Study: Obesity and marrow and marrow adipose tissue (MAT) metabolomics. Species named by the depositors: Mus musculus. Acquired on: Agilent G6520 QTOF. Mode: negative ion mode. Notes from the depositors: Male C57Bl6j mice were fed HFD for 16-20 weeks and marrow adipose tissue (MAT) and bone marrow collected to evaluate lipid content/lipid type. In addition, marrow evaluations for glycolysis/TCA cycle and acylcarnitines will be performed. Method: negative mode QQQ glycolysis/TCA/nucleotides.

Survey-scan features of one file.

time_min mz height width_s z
2.14 371.152 9.1e3 16 -
2.14 631.283 8.3e3 30 -
2.14 355.152 4.9e3 13 -
2.14 345.108 4.1e3 10 -
2.14 325.112 2.7e3 5 -
2.14 437.194 2.2e3 10 -
2.14 665.301 2.1e3 7 -
2.16 388.146 4.2e3 16 -
2.16 563.259 3.0e3 10 -
2.16 263.057 3.0e3 14 -
2.16 504.223 2.7e3 9 -
2.16 551.254 1.9e3 6 -
2.17 313.113 5.5e3 12 -
2.17 541.257 4.9e3 4 -
2.17 315.118 4.0e3 4 -
2.17 372.148 3.4e3 15 -
2.17 158.914 3.2e3 11 -
2.17 274.056 2.6e3 14 -
2.17 160.913 2.4e3 11 -
2.19 621.324 3.8e4 13 1
2.19 585.346 2.6e4 10 1
2.19 249.038 1.3e4 13 -
2.19 136.894 1.0e4 15 1
2.19 329.109 5.5e3 10 -
2.19 545.249 5.5e3 6 1
2.19 583.300 3.2e3 11 1
2.19 283.101 2.9e3 13 -
2.19 625.316 2.7e3 7 -
2.21 116.930 2.4e4 12 1
2.21 387.150 1.4e4 14 -
2.21 515.216 7.6e3 12 -
2.21 383.150 5.8e3 13 1
2.21 431.186 5.2e3 15 1
2.21 574.249 3.2e3 19 -
2.21 955.977 3.2e3 14 -
2.22 575.251 1.6e4 16 1
2.22 445.189 1.2e4 15 1
2.22 517.216 1.2e4 14 -
2.22 457.188 7.8e3 15 -
2.22 765.350 5.5e3 36 -
2.22 327.122 5.5e3 16 1
2.22 447.198 5.0e3 14 1
2.22 587.260 4.7e3 5 -
2.22 399.156 4.6e3 14 -
2.22 690.325 2.1e3 32 -
2.24 461.188 1.9e4 10 1
2.24 535.226 1.5e4 5 1
2.24 519.224 1.5e4 12 1
2.24 649.291 1.3e4 7 1
2.24 591.255 1.1e4 6 1
2.24 593.264 1.1e4 6 1
2.24 633.288 1.0e4 17 1
2.24 609.266 1.0e4 4 -
2.24 459.190 9.4e3 16 -
2.24 533.227 9.3e3 6 -
2.24 401.161 8.8e3 10 1
2.24 647.284 8.5e3 16 1
2.24 589.255 8.0e3 11 1
2.24 723.328 8.0e3 5 1
2.24 531.231 7.7e3 18 -
2.24 665.295 7.5e3 5 1
2.24 403.170 7.5e3 5 1
2.24 463.195 7.5e3 13 1
2.24 705.320 7.4e3 17 1
2.24 605.266 7.1e3 6 -
2.24 607.264 7.1e3 5 -
2.24 419.175 6.4e3 3 -
2.24 417.162 6.4e3 4 -
2.24 521.234 6.2e3 4 -
2.24 343.122 6.2e3 14 1
2.24 721.323 6.0e3 6 1
2.24 663.296 5.8e3 6 -
2.24 579.267 5.5e3 12 1
2.24 709.329 5.2e3 5 1
2.24 683.305 5.1e3 4 1
2.24 505.231 5.0e3 14 -
2.24 645.294 4.6e3 18 1
2.24 661.306 4.5e3 17 1
2.24 739.334 4.4e3 5 -
2.24 563.252 4.4e3 8 -
2.24 763.356 4.3e3 34 1
2.24 677.313 4.2e3 23 -
2.24 779.362 4.2e3 6 1
2.24 653.309 3.9e3 9 -
2.24 741.340 3.8e3 4 -
2.24 719.333 3.4e3 7 1
2.24 737.336 3.4e3 5 1
2.24 761.356 3.2e3 33 -
2.24 751.348 3.0e3 16 1
2.24 767.353 3.0e3 20 -
2.24 269.085 2.9e3 10 -
2.24 735.341 2.8e3 7 -
2.24 731.356 2.6e3 8 -
2.24 509.243 2.5e3 13 -
2.24 391.181 2.2e3 6 -
2.24 805.390 1.9e3 6 -
2.24 807.378 1.9e3 18 -
2.26 475.204 6.8e3 8 1
2.26 679.308 4.1e3 5 1
2.26 797.367 3.5e3 6 -
2.26 695.328 3.0e3 8 -
2.26 795.365 3.0e3 7 1
2.26 777.362 2.8e3 6 1
2.26 837.398 2.8e3 4 1
2.26 755.356 2.4e3 5 -
2.26 783.372 2.2e3 6 -
2.26 711.345 2.2e3 7 -
2.26 799.372 2.2e3 6 1
2.26 534.241 2.0e3 6 -
2.26 332.919 2.0e3 9 -
2.26 823.392 2.0e3 7 -
2.26 853.400 2.0e3 5 -
2.26 801.389 1.9e3 7 -
2.26 841.388 1.9e3 7 -
2.27 197.811 7.8e3 8 -
2.27 195.813 6.4e3 8 -
2.27 199.808 4.4e3 6 -
2.27 794.957 1.9e3 5 -
2.29 132.870 2.5e3 12 -
2.31 162.842 2.5e3 27 -
2.31 380.980 2.4e3 22 -
2.32 330.980 2.3e3 22 -
2.39 461.272 2.2e3 22 1
2.40 248.976 9.0e4 43 -
2.42 473.285 3.3e3 7 1
2.45 421.231 4.7e4 7 1
2.45 249.978 3.2e3 42 -
2.52 293.182 4.0e3 8 1
2.55 309.178 2.0e3 8 -
2.59 339.202 2.1e3 11 -
2.64 265.151 6.0e3 9 1
2.65 325.188 7.3e3 10 1
2.65 283.072 4.7e3 7 1
2.65 285.103 2.1e3 58 -
2.72 311.172 7.6e3 9 1
2.77 297.156 2.7e3 9 1
2.77 311.299 2.4e3 9 1
2.77 325.026 2.1e3 25 -
2.89 283.268 1.3e5 10 1
2.95 269.252 6.7e3 11 1
2.97 168.991 6.1e3 12 -
2.97 281.252 4.2e3 13 -
2.98 251.099 9.7e3 11 1
2.98 269.250 5.6e3 13 1
3.03 255.236 8.5e4 12 1
3.03 245.046 1.1e4 46 -
3.03 119.032 2.2e3 22 -
3.05 134.049 2.5e3 16 -
3.07 297.250 2.1e3 9 -
3.08 209.069 3.0e3 55 -
3.10 591.305 2.8e3 37 1
3.10 739.376 1.9e3 18 -
3.12 297.247 2.3e3 15 1
3.13 461.230 2.0e3 11 -
3.17 241.220 5.0e3 14 1
3.20 665.341 2.5e3 33 1
3.23 227.204 9.3e3 13 1
3.25 607.304 2.3e3 43 -
3.25 487.271 2.0e3 15 -
3.27 533.267 2.5e3 36 1
3.30 517.269 2.3e3 45 -
3.33 535.267 2.4e3 11 -
3.33 445.223 2.0e3 22 -
3.35 593.299 2.0e3 53 1
3.40 403.200 9.2e3 19 1
3.43 433.209 2.2e3 13 1
3.45 421.194 2.4e3 7 -
3.47 389.185 2.3e3 23 -
3.47 503.264 2.2e3 44 -
3.47 405.197 2.2e3 24 1
3.48 477.238 8.9e3 24 1
3.48 623.321 2.9e3 76 -
3.48 433.213 2.6e3 21 -
3.48 625.311 2.2e3 38 1
3.50 199.173 9.6e3 13 1
3.50 347.140 4.3e3 20 -
3.50 153.025 3.0e3 11 -
3.50 349.154 2.6e3 17 -
3.50 487.280 2.1e3 93 -
3.52 551.275 4.1e3 31 1
3.52 387.200 2.4e3 28 -
3.52 463.230 2.2e3 48 -
3.52 345.095 2.1e3 60 1
3.55 461.245 3.8e3 30 -
3.55 535.275 2.6e3 33 1
3.55 507.248 2.5e3 26 1
3.58 519.266 2.4e3 42 -
3.60 521.264 2.4e3 38 -
3.63 419.198 5.7e3 29 1
3.65 445.230 2.1e3 21 -
3.65 491.249 1.9e3 61 -
3.66 373.188 2.8e3 27 -
3.68 493.235 3.8e3 30 1
3.68 447.227 2.8e3 32 -
3.71 293.179 3.2e3 16 1
3.73 343.175 1.9e3 13 -
3.76 345.159 4.8e3 28 -
3.76 417.210 2.1e3 26 -
3.78 421.209 2.2e3 23 -
3.78 329.155 2.1e3 12 -
3.85 329.163 2.0e3 15 -
3.90 171.140 3.3e3 24 -
3.90 193.084 2.5e3 8 -
3.98 419.204 1.9e3 30 -
4.01 389.187 2.0e3 10 -
4.06 289.132 1.3e4 22 1
4.08 249.032 1.2e4 10 -
4.10 157.125 6.0e3 16 1
4.15 359.173 2.9e3 54 -
4.18 285.108 2.1e3 54 -
4.29 273.135 4.1e3 22 1
4.38 361.185 2.3e3 32 -
4.38 331.153 2.1e3 16 -
4.41 143.109 4.6e3 15 1
4.44 110.979 2.5e3 13 -
4.49 331.159 2.0e3 15 -
4.53 275.113 2.2e3 8 -
4.54 339.038 2.2e3 40 -
4.58 217.109 4.9e3 13 1
4.59 287.915 2.0e3 348 -
4.59 285.103 1.9e3 12 -
4.66 275.115 2.0e3 21 -
4.68 229.110 5.6e3 13 -
4.74 249.032 1.2e4 31 -
4.92 215.095 5.1e3 18 -
4.96 249.032 1.1e4 10 -
5.01 261.061 3.3e3 25 -
5.04 199.099 3.0e3 12 -
5.14 115.078 6.0e3 9 -
5.22 127.078 4.0e3 12 1
5.26 245.106 9.1e3 9 1
5.26 259.121 2.7e3 10 1
5.27 125.063 2.1e3 12 -
5.31 242.179 2.5e3 8 -
5.31 261.095 1.9e3 7 -
5.34 285.103 2.5e3 314 -
5.42 143.074 2.6e3 8 -
5.46 247.117 3.9e3 20 -
5.49 215.095 4.4e3 12 -
5.54 208.074 2.1e3 386 -
5.59 207.072 1.3e4 521 -
5.59 249.037 1.1e4 12 -
5.60 176.047 3.2e3 231 -
5.72 121.031 3.1e3 7 -
5.74 127.042 2.4e3 10 -
5.79 129.057 3.5e3 9 -
5.94 364.893 2.1e3 283 -
6.38 623.323 4.1e3 216 1
6.38 330.923 2.8e3 105 1
6.40 247.044 2.6e4 577 1
6.42 261.060 4.5e3 317 -
6.42 312.911 4.2e3 77 1
6.42 263.058 1.9e3 84 -
6.45 336.902 3.5e3 299 1
7.16 194.909 2.0e3 237 -
7.71 325.023 5.1e3 280 -
7.91 327.022 2.3e3 73 -
7.96 232.999 1.9e3 20 -
8.11 327.022 2.2e3 34 -
8.56 233.002 2.2e3 9 -
8.71 232.998 2.1e3 18 -
8.99 233.000 2.3e3 8 -
9.05 134.896 3.3e3 365 -
9.07 327.023 2.7e3 23 -
9.15 233.002 2.1e3 8 -
9.24 141.019 3.2e3 146 -
9.35 232.997 2.0e3 10 -
9.37 191.058 2.3e3 12 -
9.60 232.999 2.1e3 14 -
10.13 304.066 1.9e3 150 -
10.20 274.054 6.7e3 291 -
10.21 232.999 2.0e3 26 -
10.30 250.984 2.4e3 150 -
10.31 487.285 2.3e3 69 -
10.33 288.070 2.4e3 259 -
10.36 276.053 2.6e3 278 -
10.40 249.032 1.5e4 281 -
10.64 316.066 2.6e3 277 -
10.64 388.136 2.5e3 172 -
10.71 389.124 1.9e3 162 -
10.74 331.105 2.4e3 151 -
10.79 341.036 2.0e3 62 -
10.83 345.093 6.1e3 331 -
10.94 347.091 2.6e3 213 -
10.94 329.096 2.2e3 192 -
11.26 250.986 2.3e3 8 -
11.42 339.037 3.7e3 593 -
11.74 327.021 3.7e3 242 -
11.82 330.924 2.2e3 144 -
11.94 325.022 7.7e3 526 -
12.58 250.986 1.9e3 8 -
13.07 134.892 2.0e3 12 -
13.26 134.894 2.0e3 40 -
13.28 327.019 2.6e3 7 -
13.30 720.063 4.3e3 13 1
13.31 540.058 4.7e4 12 1
13.33 662.106 2.6e3 12 1
13.48 501.268 2.0e3 174 -
13.68 366.890 2.6e3 184 -
13.70 327.020 3.3e3 228 -
13.73 174.957 3.9e3 333 -
13.99 290.910 2.1e3 289 -
14.01 134.894 2.0e3 38 1
14.06 330.923 2.0e3 72 -
14.16 249.977 3.7e3 501 -
14.24 330.931 1.9e3 10 -
14.36 289.912 2.0e3 228 -
14.39 248.975 1.1e5 703 -
14.64 515.285 2.3e3 228 -
14.67 330.929 1.9e3 5 -
14.74 268.904 2.4e3 332 1
14.77 330.923 2.3e3 10 -
14.99 314.909 1.9e3 281 -
15.14 529.293 2.2e3 325 -
15.24 289.912 1.9e3 43 -
15.27 330.929 2.0e3 13 -
15.54 515.288 2.3e3 60 1
15.69 462.272 2.1e3 85 -
15.70 197.810 5.3e3 429 -
15.72 219.848 1.9e3 132 -
15.75 160.844 5.4e3 347 -
15.75 330.925 2.4e3 29 -
15.78 199.807 2.6e3 416 -
15.80 162.841 4.7e3 392 -
15.80 529.295 2.2e3 128 -
15.82 164.838 1.9e3 197 -
15.87 635.360 2.1e3 387 1
15.95 195.813 4.0e3 434 -
15.98 309.105 5.3e3 41 1
16.05 257.822 3.5e3 121 -
16.12 257.929 1.9e3 137 -
16.13 346.879 2.0e3 218 3
16.22 287.915 4.3e3 395 -
16.25 515.287 2.8e3 127 -
16.25 513.299 2.4e3 239 -
16.46 488.285 3.0e3 199 -
16.46 275.115 2.1e3 14 -
16.50 314.907 2.2e3 16 -
16.50 238.982 2.0e3 46 -
16.58 462.272 2.2e3 76 -
16.58 289.912 2.1e3 115 -
16.58 517.285 2.0e3 213 -
16.61 330.926 2.5e3 58 -
16.61 134.894 2.1e3 99 -
16.63 470.260 2.9e3 456 1
16.66 315.045 3.3e3 20 -
16.68 250.985 1.9e3 48 -
16.73 288.912 1.2e4 421 -
16.81 329.034 6.6e3 19 -
16.83 291.090 3.8e3 23 -
16.86 188.984 3.0e3 35 -
16.88 257.928 2.2e3 47 -
17.00 211.058 2.9e3 10 -
17.00 330.923 2.6e3 13 -
17.01 344.009 2.2e3 20 -
17.01 388.134 2.0e3 39 -
17.03 187.100 3.2e3 15 -
17.09 330.927 2.4e3 11 -
17.16 117.021 2.9e3 9 -
17.19 241.004 4.1e3 9 -
17.19 74.025 3.4e3 9 -
17.21 137.029 7.2e4 9 -
17.21 133.016 3.6e4 8 1
17.21 119.019 1.9e4 9 -
17.21 115.005 8.4e3 9 1
17.26 462.275 2.1e3 5 -
17.26 256.239 1.9e3 155 -
17.31 364.892 5.6e3 330 -
17.31 366.891 2.8e3 31 1
17.39 138.975 3.0e3 10 -
17.44 784.154 2.4e4 10 1
17.44 664.121 4.3e3 9 1
17.63 310.905 4.8e3 268 -
17.63 462.273 2.4e3 38 -
17.64 330.924 2.6e3 29 -
17.66 229.014 6.7e3 9 -
17.74 171.008 9.5e3 9 -
17.79 265.045 2.0e4 9 -
17.79 259.024 9.0e3 10 1
17.79 326.965 2.3e3 7 -
17.82 289.034 1.0e4 10 -
17.82 252.917 6.8e3 7 -
17.82 291.088 2.3e3 6 -
17.82 363.011 1.9e3 8 -
17.84 366.927 5.3e3 6 1
17.84 348.908 3.3e3 9 1
17.84 198.957 2.5e3 26 -
17.86 288.949 1.5e4 4 1
17.87 309.103 3.6e3 10 -
17.87 137.029 2.0e3 3 -
17.94 270.940 3.3e3 26 -
17.96 297.825 2.5e3 27 -
18.02 366.903 2.6e3 5 -
18.06 505.284 1.9e3 95 -
18.12 388.136 1.9e3 141 -
18.29 361.077 4.0e4 9 -
18.29 346.059 2.1e4 8 -
18.29 360.076 5.7e3 9 -
18.29 439.056 2.2e3 8 -
18.30 121.031 4.6e3 9 -
